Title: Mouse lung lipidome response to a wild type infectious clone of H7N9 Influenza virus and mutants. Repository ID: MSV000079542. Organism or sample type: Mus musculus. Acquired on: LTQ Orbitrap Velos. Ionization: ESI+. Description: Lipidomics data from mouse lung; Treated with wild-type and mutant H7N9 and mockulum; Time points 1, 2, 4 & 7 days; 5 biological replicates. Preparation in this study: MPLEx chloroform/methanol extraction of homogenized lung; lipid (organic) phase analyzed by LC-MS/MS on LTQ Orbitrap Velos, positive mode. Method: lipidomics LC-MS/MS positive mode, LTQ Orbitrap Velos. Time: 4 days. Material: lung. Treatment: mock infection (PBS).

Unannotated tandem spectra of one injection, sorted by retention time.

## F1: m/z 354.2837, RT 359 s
mz = 103.0615 175.0460 267.0397 294.2029 309.2925 319.3129 336.3595 337.2083
height = 1000 818 20 24 62 28 143 349

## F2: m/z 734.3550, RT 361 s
mz = 173.0798 184.0244 345.1605 395.7148 474.3970 549.5426 550.6970 618.6376 636.6393 647.5383 672.4016 674.4105 689.3502 690.2642 699.8070 702.5021 716.4215 717.4556
height = 21 353 25 36 24 422 26 26 24 30 26 56 1000 53 27 29 375 55

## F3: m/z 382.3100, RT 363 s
mz = 103.0635 119.0795 161.1061 173.9987 175.1314 209.0834 211.1236 235.2115 236.8856 256.2224 287.1708 293.0812 293.8026 296.3242 301.2715 305.2838 307.2763 318.2018 319.3485 320.2970 322.2143 323.3494 324.0377 330.3715 334.0705 337.2566 338.2064 339.2340 346.1890 347.2967 349.2984 350.3413 364.2601 365.2715 366.1369 374.3056
height = 1000 31 38 54 374 31 45 42 45 40 63 55 46 46 46 34 31 54 76 56 85 64 56 32 81 806 133 30 37 206 37 134 843 380 58 37

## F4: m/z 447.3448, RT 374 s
mz = 85.0929 141.0529 148.9889 155.1254 288.0022 289.1021 307.1082 311.2311 341.9354 343.0296 349.0471 366.3817 384.1467 388.1444 389.1588 401.4592 402.4091 411.2468 415.2361 416.1027 417.2639 429.3705 430.4494 431.1092 431.8797 437.8483
height = 168 769 52 22 29 1000 456 21 21 86 32 44 46 23 22 47 127 66 29 23 23 223 195 759 59 23

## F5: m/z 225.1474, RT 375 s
mz = 95.1213 123.1190 125.1508 127.1185 137.1391 151.0714 155.1452 157.9306 161.1926 163.0999 165.1545 167.1351 179.1180 181.1626 189.2322 193.1825 197.1299 207.1652 208.1071
height = 36 73 24 27 57 94 31 32 27 22 101 42 250 44 231 99 101 1000 91

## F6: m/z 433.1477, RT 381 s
mz = 99.1284 141.1400 149.0144 208.9268 210.9490 212.9881 275.0275 279.1877 279.8317 289.1012 293.2528 314.1967 318.9714 320.8983 322.9676 344.2809 345.0583 348.2332 349.0583 352.2067 353.0783 356.2735 369.2732 370.2457 373.1570 374.4275 375.3581 377.1674 387.2821 388.2195 389.3127 395.1756 397.1889 401.2101 415.2249 416.2230
height = 29 83 39 76 136 31 122 125 33 133 50 52 188 1000 733 36 57 63 46 59 29 36 105 90 79 35 35 183 40 181 42 35 59 61 371 213

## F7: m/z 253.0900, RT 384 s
mz = 111.1303 125.1361 137.1621 149.0735 153.1227 165.1900 169.0568 175.1554 176.1606 177.1069 179.1113 195.0749 197.2332 207.2480 208.9796 211.0522 211.9937 217.2428 225.2334 226.1270 235.1974
height = 48 28 54 33 29 29 25 37 24 45 29 238 53 70 56 305 31 218 45 23 1000

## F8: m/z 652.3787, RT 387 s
mz = 467.3620 536.4032 564.3544 576.5541 634.3558 635.3298
height = 979 77 21 23 1000 106

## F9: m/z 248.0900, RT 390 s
mz = 105.1269 148.1750 156.1665 166.1646 178.2260 179.1162 187.1635 203.0367 204.1705 205.0826 206.1382 230.2897
height = 74 30 27 32 51 25 30 111 170 1000 151 108

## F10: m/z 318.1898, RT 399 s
mz = 97.0827 99.1176 113.0287 157.1499 190.1274 215.1240 255.2155 258.1339 260.0559 272.1479 273.2034 274.1345 276.1619 300.1970 301.1108
height = 24 32 191 36 20 20 85 51 28 24 89 37 28 238 1000

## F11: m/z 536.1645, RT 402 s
mz = 147.0648 149.0441 167.0545 184.0722 221.0832 223.0623 225.0417 239.0935 281.0498 299.0603 326.9633 341.0163 344.9746 355.0671 359.0267 415.0348
height = 38 574 136 42 135 101 52 65 754 1000 58 102 251 20 163 399

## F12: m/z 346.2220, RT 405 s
mz = 112.9792 191.1299 195.1194 205.1171 209.0258 212.8890 225.1144 226.2661 259.7997 265.2543 269.2354 275.2054 283.3430 286.1101 287.0583 288.1524 299.2900 301.0507 302.0416 303.0314 304.2128 305.0111 306.0215 311.1790 314.2807 318.2311 328.3163 329.2131
height = 717 22 28 21 28 22 25 73 22 29 37 29 77 33 28 23 33 1000 48 20 51 24 23 55 53 22 237 368
